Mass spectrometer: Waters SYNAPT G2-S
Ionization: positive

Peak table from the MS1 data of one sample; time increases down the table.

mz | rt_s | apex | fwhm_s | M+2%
153.087 | 429 | 3.3e2 | 14 | -
97.985 | 429 | 3.2e2 | 12 | -
192.942 | 429 | 3.1e2 | 7 | -
195.097 | 429 | 2.9e2 | 43 | -
92.960 | 429 | 2.1e2 | 8 | -
183.108 | 432 | 3.0e2 | 25 | -
94.959 | 432 | 2.2e2 | 17 | -
230.889 | 433 | 4.1e2 | 14 | -
115.959 | 433 | 3.1e2 | 8 | -
225.110 | 433 | 2.3e2 | 14 | -
138.034 | 433 | 2.0e2 | 6 | -
121.095 | 433 | 1.9e2 | 13 | -
138.041 | 434 | 3.9e2 | 8 | -
257.137 | 434 | 3.5e2 | 14 | -
119.080 | 434 | 1.9e2 | 11 | -
140.064 | 434 | 3.2e2 | 12 | -
118.081 | 434 | 2.7e2 | 12 | -
197.077 | 435 | 3.4e2 | 9 | -
285.243 | 435 | 3.1e2 | 31 | -
227.122 | 435 | 2.8e2 | 21 | -
140.991 | 435 | 2.6e2 | 22 | -
257.101 | 435 | 2.2e2 | 21 | -
229.015 | 436 | 4.4e2 | 12 | -
273.132 | 436 | 4.3e2 | 6 | -
223.092 | 436 | 3.0e2 | 6 | -
241.106 | 436 | 2.8e2 | 8 | -
336.243 | 438 | 5.7e2 | 4 | -
139.070 | 438 | 4.3e2 | 8 | -
267.121 | 438 | 3.9e2 | 31 | -
281.100 | 438 | 3.7e2 | 18 | -
143.954 | 438 | 3.6e2 | 6 | -
135.076 | 438 | 3.6e2 | 12 | -
261.130 | 438 | 3.2e2 | 19 | -
163.071 | 438 | 2.6e2 | 24 | -
416.258 | 438 | 2.6e2 | 8 | -
191.937 | 438 | 2.0e2 | 4 | -
297.135 | 438 | 1.8e2 | 6 | -
194.114 | 439 | 8.1e2 | 22 | -
144.076 | 439 | 3.1e2 | 8 | -
167.102 | 439 | 3.0e2 | 11 | -
303.179 | 440 | 6.4e2 | 9 | -
209.113 | 440 | 5.7e2 | 80 | -
325.165 | 440 | 3.9e2 | 18 | -
126.966 | 440 | 3.6e2 | 19 | -
258.150 | 440 | 2.7e2 | 18 | -
147.076 | 440 | 2.1e2 | 8 | -
213.041 | 441 | 7.5e2 | 8 | -
267.159 | 441 | 3.0e2 | 6 | -
229.103 | 441 | 2.1e2 | 16 | -
105.949 | 441 | 1.8e2 | 6 | -
459.287 | 441 | 1.5e2 | 8 | -
219.053 | 444 | 4.8e2 | 14 | -
149.092 | 444 | 3.4e2 | 32 | -
255.121 | 446 | 5.5e2 | 14 | -
147.039 | 446 | 4.6e2 | 42 | -
237.147 | 446 | 4.5e2 | 8 | -
192.156 | 446 | 4.1e2 | 26 | -
99.963 | 446 | 2.9e2 | 31 | -
143.102 | 448 | 5.6e2 | 13 | -
284.295 | 448 | 5.2e2 | 25 | -
357.178 | 448 | 5.1e2 | 13 | -
251.127 | 448 | 3.7e2 | 23 | -
255.118 | 450 | 4.2e2 | 14 | -
986.400 | 450 | 4.0e2 | 15 | -
129.049 | 450 | 3.9e2 | 30 | -
106.003 | 450 | 3.2e2 | 16 | -
191.103 | 450 | 1.8e2 | 18 | -
89.053 | 452 | 4.7e2 | 29 | -
333.193 | 452 | 2.7e2 | 15 | -
101.053 | 454 | 5.5e2 | 24 | -
366.146 | 454 | 4.7e2 | 29 | -
148.072 | 454 | 3.9e2 | 28 | -
123.075 | 454 | 3.8e2 | 26 | -
186.124 | 454 | 3.6e2 | 32 | -
219.110 | 458 | 3.8e2 | 15 | -
148.070 | 458 | 2.8e2 | 19 | -
175.129 | 460 | 7.0e2 | 8 | -
333.125 | 460 | 5.9e2 | 11 | -
144.977 | 460 | 4.8e2 | 21 | -
317.033 | 460 | 3.8e2 | 21 | -
158.091 | 460 | 2.9e2 | 22 | -
223.131 | 460 | 2.1e2 | 15 | -
257.193 | 461 | 8.5e2 | 10 | -
179.061 | 461 | 5.8e2 | 45 | -
83.043 | 461 | 5.2e2 | 26 | -
59.042 | 461 | 3.6e2 | 8 | -
171.097 | 463 | 6.4e2 | 13 | -
197.045 | 463 | 4.4e2 | 28 | -
301.106 | 463 | 3.2e2 | 11 | -
288.150 | 463 | 3.2e2 | 13 | -
301.061 | 465 | 7.0e2 | 24 | -
177.108 | 465 | 4.0e2 | 30 | -
295.152 | 467 | 3.7e2 | 19 | -
339.167 | 467 | 3.4e2 | 28 | -
236.046 | 467 | 2.9e2 | 11 | -
130.961 | 467 | 2.5e2 | 11 | -
94.959 | 467 | 2.3e2 | 17 | -
241.105 | 467 | 2.1e2 | 11 | -
194.114 | 471 | 4.6e2 | 38 | -
164.139 | 471 | 4.6e2 | 53 | -
